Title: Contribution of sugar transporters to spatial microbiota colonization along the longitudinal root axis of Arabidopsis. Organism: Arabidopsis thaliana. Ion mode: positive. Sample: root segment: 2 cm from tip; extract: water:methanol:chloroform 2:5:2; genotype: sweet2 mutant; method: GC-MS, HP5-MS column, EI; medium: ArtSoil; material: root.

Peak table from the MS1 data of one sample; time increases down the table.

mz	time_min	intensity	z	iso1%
112.1	7.73	1.4e4	-	-
83.1	7.73	8.2e3	-	-
141.1	7.73	7.2e3	1	18
82.1	7.73	2.5e3	-	-
68.0	7.73	2.3e3	-	-
111.1	7.73	1.8e3	-	-
97.0	7.73	5.9e3	-	-
140.1	7.73	5.8e3	-	-
67.0	7.73	2.9e3	-	-
139.0	7.74	8.6e3	-	-
89.0	7.76	2.6e3	-	-
145.0	7.78	1.6e3	-	-
99.0	7.80	3.5e3	-	-
82.0	7.80	2.2e3	-	-
112.1	7.80	8.5e3	-	-
181.0	7.80	6.5e3	1	20
169.0	7.82	3.8e3	-	-
84.1	7.85	3.3e3	-	-
89.0	7.86	2.4e3	-	-
216.1	7.86	1.8e3	1	21
112.1	7.89	4.2e3	-	-
113.1	7.89	3.8e3	-	-
83.1	7.89	1.9e3	-	-
71.1	7.89	1.4e4	-	-
98.1	7.89	4.1e3	-	-
99.1	7.89	3.5e3	-	-
141.1	7.89	2.4e3	-	-
95.0	7.90	2.7e3	-	-
214.1	7.90	1.5e3	-	-
285.1	7.92	1.1e4	1	14
91.0	7.92	5.3e3	-	-
118.0	7.92	5.3e3	-	-
116.0	7.92	4.8e3	-	-
108.0	7.92	3.6e3	-	-
63.0	7.92	3.3e3	-	-
227.0	7.92	3.1e3	-	-
88.0	7.92	2.8e3	-	-
198.0	7.92	2.1e3	-	-
195.0	7.92	2.1e3	1	19
200.0	7.92	1.7e3	-	-
80.9	7.92	1.6e3	-	-
72.1	7.92	9.2e3	-	-
143.0	7.92	3.2e3	-	-
86.0	7.92	2.7e3	-	-
109.0	7.92	1.8e3	-	-
120.0	7.92	1.8e3	-	-
132.0	7.93	6.3e3	-	-
173.0	7.93	1.8e3	-	-
215.1	7.93	9.8e3	1	20
83.1	7.93	4.2e3	-	-
145.0	7.93	2.0e3	-	-
117.0	7.96	1.2e4	-	-
369.1	7.96	8.5e3	1	35
265.0	7.96	2.6e3	-	-
156.0	7.97	1.1e4	1	16
71.1	7.98	1.4e4	-	-
85.1	7.98	9.4e3	-	-
70.1	7.98	6.5e3	-	-
141.1	7.98	3.9e3	-	-
99.1	7.98	3.0e3	-	-
140.1	7.98	2.7e3	-	-
112.0	7.99	1.9e3	-	-
100.0	7.99	3.9e3	-	-
101.0	7.99	2.1e3	-	-
170.0	8.02	2.5e3	-	-
169.0	8.03	1.1e4	-	-
193.1	8.03	5.4e3	1	16
87.0	8.04	2.7e3	-	-
128.1	8.04	2.7e3	-	-
133.0	8.04	1.1e4	-	-
105.0	8.04	6.1e3	-	-
169.0	8.07	1.4e4	1	14
97.0	8.08	2.3e3	-	-
98.0	8.08	2.0e3	-	-
227.1	8.09	1.3e4	1	21
217.0	8.09	1.9e3	1	19
226.1	8.09	2.4e3	-	-
194.9	8.09	2.2e3	-	-
255.0	8.10	1.4e4	1	17
133.0	8.10	7.7e3	-	-
270.0	8.10	6.8e3	1	26
243.0	8.10	3.4e3	1	25
135.0	8.10	3.2e3	-	-
180.9	8.10	2.2e3	1	23
225.0	8.10	1.9e3	-	-
111.0	8.12	2.4e3	-	-
180.0	8.14	6.0e3	-	-
110.0	8.15	4.0e3	-	-
379.1	8.15	3.9e3	1	17
322.0	8.15	2.3e3	1	22
207.0	8.16	1.0e4	1	24
265.0	8.16	7.7e3	1	29
249.9	8.16	1.6e3	-	-
249.0	8.16	4.8e3	-	-
250.9	8.16	1.8e3	1	24
150.0	8.17	2.1e3	-	-
205.0	8.17	1.9e3	-	-
87.9	8.17	1.6e3	-	-
130.0	8.17	1.1e4	-	-
74.0	8.17	9.8e3	-	-
87.0	8.17	7.7e3	-	-
204.1	8.17	4.7e3	-	-
146.1	8.17	1.3e4	-	-
100.0	8.17	8.6e3	-	-
186.1	8.17	6.8e3	-	-
132.0	8.17	6.2e3	-	-
155.0	8.17	3.4e3	-	-
64.0	8.17	3.1e3	-	-
114.0	8.17	2.8e3	-	-
101.0	8.17	2.7e3	-	-
157.0	8.17	2.6e3	-	-
187.0	8.18	1.7e3	-	-
135.0	8.18	2.6e3	-	-
86.0	8.18	3.0e3	-	-
174.1	8.19	1.3e4	-	-
96.0	8.20	2.3e3	-	-
209.0	8.20	2.0e3	-	-
221.0	8.22	1.9e3	-	-
141.1	8.23	3.0e3	-	-
98.1	8.23	2.4e3	-	-
248.0	8.25	2.9e3	1	23
103.0	8.27	1.3e4	1	13
101.0	8.27	8.3e3	-	-
191.1	8.27	6.8e3	1	15
106.0	8.27	4.5e3	-	-
88.0	8.27	4.2e3	-	-
145.0	8.27	3.7e3	-	-
66.9	8.27	2.6e3	-	-
61.0	8.27	2.0e3	-	-
235.1	8.27	1.8e3	-	-
102.0	8.27	1.8e3	-	-
180.1	8.28	8.0e3	-	-
100.0	8.28	5.3e3	-	-
89.0	8.28	4.2e3	-	-
205.0	8.28	2.7e3	1	25
95.0	8.28	2.7e3	-	-
98.0	8.32	2.3e3	-	-
194.0	8.32	5.6e3	-	-
228.0	8.32	4.4e3	-	-
241.0	8.33	1.0e4	-	-
242.1	8.33	6.6e3	-	-
211.0	8.33	5.6e3	1	16
227.0	8.33	5.3e3	-	-
243.0	8.33	2.6e3	-	-
254.0	8.33	2.0e3	1	26
195.0	8.33	1.7e3	-	-
225.0	8.33	3.6e3	-	-
229.0	8.33	1.9e3	-	-
256.0	8.33	1.7e3	-	-
113.1	8.35	4.7e3	-	-
112.1	8.35	2.7e3	-	-
144.0	8.36	2.5e3	-	-
217.0	8.37	3.0e3	-	-
140.1	8.39	2.2e3	-	-
142.0	8.40	1.5e3	-	-
209.0	8.41	1.5e3	-	-
118.0	8.42	3.4e3	-	-
160.1	8.42	2.8e3	-	-
63.0	8.42	2.1e3	-	-
143.0	8.42	1.8e3	-	-
66.1	8.42	1.5e4	-	-
115.0	8.42	1.4e4	-	-
80.0	8.42	1.2e4	-	-
119.1	8.42	1.1e4	1	12
105.1	8.42	1.0e4	-	-
128.0	8.42	8.3e3	-	-
159.1	8.42	7.9e3	-	-
64.1	8.42	7.6e3	-	-
103.0	8.42	6.3e3	-	-
129.0	8.42	5.9e3	-	-
145.1	8.42	5.5e3	-	-
104.0	8.42	2.4e3	-	-
102.0	8.42	2.1e3	-	-
89.0	8.42	1.7e3	-	-
113.1	8.44	5.0e3	-	-
100.0	8.44	2.3e3	-	-
144.0	8.44	1.9e3	-	-
116.0	8.44	1.0e4	-	-
146.1	8.45	2.8e3	-	-
97.0	8.45	2.6e3	-	-
140.1	8.45	2.4e3	-	-
99.1	8.45	7.6e3	-	-
84.1	8.45	6.6e3	-	-
141.1	8.45	5.8e3	-	-
70.1	8.45	5.7e3	-	-
132.1	8.46	1.2e4	-	-
155.1	8.46	3.8e3	-	-
61.0	8.46	1.8e3	-	-
129.0	8.46	6.6e3	-	-
145.0	8.46	3.6e3	-	-
66.9	8.46	2.8e3	-	-
157.0	8.46	2.0e3	-	-
228.0	8.48	5.4e3	1	19
98.1	8.49	3.7e3	-	-
125.1	8.49	3.2e3	-	-
211.0	8.49	2.1e3	-	-
171.1	8.50	4.0e3	-	-
205.0	8.50	1.9e3	-	-
186.1	8.52	3.8e3	1	17
86.0	8.57	8.4e3	-	-
176.1	8.57	7.2e3	1	15
117.1	8.57	6.3e3	-	-
172.0	8.57	1.7e3	-	-
114.0	8.57	1.6e3	-	-
100.0	8.57	9.8e3	-	-
262.1	8.57	2.9e3	1	27
189.0	8.57	1.8e3	-	-
259.0	8.58	3.8e3	1	22
128.0	8.58	3.2e3	-	-
179.9	8.58	2.4e3	-	-
201.1	8.61	1.9e3	-	-
112.1	8.64	3.4e3	-	-
99.1	8.64	1.0e4	-	-
84.1	8.64	9.0e3	-	-
126.0	8.64	8.4e3	-	-
173.0	8.64	6.7e3	-	-
155.1	8.64	6.3e3	-	-
128.1	8.64	6.1e3	-	-
156.0	8.64	5.9e3	-	-
83.0	8.64	4.1e3	-	-
98.0	8.64	2.8e3	-	-
169.0	8.64	2.5e3	-	-
68.1	8.64	2.0e3	-	-
113.1	8.64	1.2e4	-	-
70.1	8.64	9.3e3	-	-
111.0	8.64	2.1e3	-	-
141.0	8.64	1.8e3	-	-
174.0	8.65	3.5e3	-	-
100.0	8.65	2.5e3	-	-
296.1	8.65	2.1e3	-	-
171.0	8.65	1.8e3	-	-
156.9	8.65	1.6e3	-	-
175.0	8.65	1.5e4	-	-
102.0	8.65	7.0e3	-	-
159.0	8.65	5.0e3	-	-
224.0	8.65	4.4e3	-	-
88.0	8.65	4.2e3	-	-
143.0	8.65	3.1e3	-	-
97.0	8.65	2.7e3	-	-
263.1	8.65	2.5e3	-	-
114.0	8.65	2.1e3	-	-
374.0	8.65	1.9e3	-	-
92.0	8.65	1.9e3	-	-
359.0	8.65	1.7e3	1	36
61.0	8.66	1.4e4	1	10
178.0	8.66	1.4e4	-	-
197.0	8.66	1.4e4	1	13
107.0	8.66	1.3e4	1	13
145.0	8.66	1.2e4	-	-
120.0	8.66	1.1e4	-	-
161.0	8.66	9.0e3	-	-
176.0	8.66	7.8e3	-	-
297.1	8.66	6.8e3	-	-
287.0	8.66	6.1e3	1	10
89.8	8.66	4.4e3	-	-
237.0	8.66	4.3e3	-	-
96.0	8.66	2.9e3	-	-
93.0	8.66	2.8e3	-	-
215.0	8.66	1.7e3	-	-
312.1	8.66	1.6e3	-	-
239.0	8.66	1.3e4	1	23
91.0	8.66	7.1e3	-	-
106.0	8.66	5.4e3	-	-
387.1	8.66	5.0e3	1	41
373.1	8.66	4.4e3	-	-
251.9	8.66	3.1e3	-	-
162.0	8.66	2.4e3	-	-
311.0	8.66	2.1e3	-	-
281.0	8.66	1.8e3	-	-
95.0	8.66	1.8e3	-	-
110.0	8.70	3.1e3	-	-
238.0	8.70	2.4e3	-	-
224.0	8.70	3.5e3	-	-
254.1	8.70	3.0e3	-	-
130.1	8.71	1.4e4	-	-
286.0	8.71	1.6e3	1	22
144.0	8.71	5.7e3	-	-
113.0	8.73	2.9e3	-	-
145.0	8.73	1.7e3	-	-
71.1	8.73	1.3e4	-	-
129.0	8.73	1.2e4	-	-
101.0	8.73	1.1e4	1	15
85.1	8.73	1.1e4	-	-
116.0	8.73	7.7e3	-	-
82.0	8.73	1.8e3	-	-
99.0	8.73	3.6e3	-	-
142.0	8.73	2.0e3	-	-
172.0	8.73	1.7e3	-	-
113.0	8.74	2.9e3	-	-
171.0	8.75	9.4e3	-	-
181.0	8.75	3.2e3	-	-
155.0	8.75	2.6e3	-	-
143.0	8.76	2.1e3	-	-
198.0	8.77	3.4e3	-	-
83.0	8.77	2.8e3	-	-
211.1	8.78	5.8e3	1	19
265.0	8.78	2.0e3	1	20
68.0	8.78	2.4e3	-	-
183.0	8.79	1.3e4	-	-
341.0	8.80	2.9e3	-	-
153.0	8.81	3.0e3	-	-
231.0	8.81	1.1e4	1	19
180.0	8.83	1.4e4	1	19
136.0	8.83	7.0e3	1	18
106.0	8.83	5.5e3	-	-
173.1	8.86	3.5e3	1	17
128.9	8.86	2.9e3	-	-
219.0	8.86	2.9e3	-	-
117.0	8.87	5.6e3	-	-
218.1	8.87	3.4e3	-	-
146.1	8.87	3.1e3	-	-
100.0	8.87	3.2e3	-	-
142.1	8.91	7.9e3	1	18
341.0	8.92	2.1e3	-	-
156.1	8.93	3.5e3	-	-
160.1	8.93	2.6e3	1	20
85.1	8.94	8.6e3	-	-
71.1	8.94	6.8e3	-	-
84.1	8.94	3.2e3	-	-
99.0	8.94	2.2e3	-	-
141.1	8.94	2.0e3	-	-
155.1	8.94	1.8e3	-	-
117.0	9.00	7.4e3	-	-
118.0	9.00	1.6e3	-	-
201.0	9.00	1.6e3	-	-
112.0	9.00	3.2e3	-	-
256.0	9.01	2.2e3	1	23
162.0	9.01	2.1e3	-	-
100.0	9.02	1.3e4	-	-
87.0	9.02	2.9e3	-	-
102.0	9.02	2.6e3	-	-
276.1	9.02	1.2e4	1	30
250.1	9.02	5.6e3	1	18
246.1	9.02	3.5e3	-	-
158.0	9.02	2.1e3	-	-
249.1	9.03	1.3e4	-	-
130.0	9.03	7.2e3	-	-
101.0	9.03	3.2e3	-	-
132.0	9.03	2.6e3	-	-
119.0	9.03	2.0e3	-	-
129.0	9.03	1.4e4	-	-
173.0	9.03	1.4e4	-	-
116.0	9.03	1.0e4	-	-
72.1	9.03	7.9e3	-	-
61.0	9.03	4.4e3	1	11
262.1	9.03	4.0e3	1	27
113.0	9.03	3.7e3	-	-
145.0	9.03	3.1e3	-	-
203.0	9.03	2.3e3	-	-
143.0	9.03	2.2e3	-	-
163.0	9.03	2.1e3	1	20
89.0	9.03	1.6e3	-	-
218.1	9.04	6.6e3	1	24
115.0	9.04	3.6e3	-	-
135.0	9.04	2.0e3	-	-
128.0	9.04	1.6e3	-	-
217.0	9.04	2.1e3	-	-
83.0	9.04	1.6e3	-	-
183.0	9.04	4.5e3	-	-
156.1	9.04	3.6e3	-	-
111.0	9.04	1.9e3	-	-
108.9	9.04	1.7e3	-	-
98.0	9.08	2.0e3	-	-
325.0	9.09	7.5e3	1	31
431.1	9.09	4.8e3	1	35
116.0	9.11	6.7e3	-	-
144.0	9.11	2.6e3	-	-
240.0	9.11	2.3e3	-	-
101.0	9.11	2.3e3	-	-
113.1	9.14	6.1e3	1	12
84.1	9.14	3.8e3	-	-
86.0	9.14	2.1e3	-	-
169.1	9.14	2.0e3	-	-
131.0	9.14	1.3e4	-	-
85.1	9.14	1.3e4	-	-
70.1	9.14	4.0e3	-	-
99.1	9.14	3.9e3	-	-
155.1	9.14	3.2e3	-	-
83.1	9.14	2.5e3	-	-
203.1	9.14	2.2e3	-	-
201.1	9.14	1.7e3	-	-
112.1	9.14	1.6e3	-	-
254.1	9.14	5.2e3	1	28
132.0	9.14	2.5e3	-	-
239.0	9.14	2.3e3	-	-
180.0	9.16	2.0e3	-	-
140.0	9.16	1.6e3	-	-
261.0	9.17	1.9e3	1	25
217.0	9.18	1.9e3	1	15
183.0	9.22	2.3e3	-	-
221.0	9.22	1.9e3	-	-
85.1	9.24	4.0e3	-	-
71.1	9.24	5.5e3	-	-
129.0	9.26	2.3e3	-	-
144.0	9.26	2.3e3	-	-
186.0	9.27	3.2e3	1	20
178.9	9.27	2.4e3	-	-
100.0	9.27	6.7e3	-	-
202.0	9.27	4.4e3	-	-
200.0	9.27	1.9e3	-	-
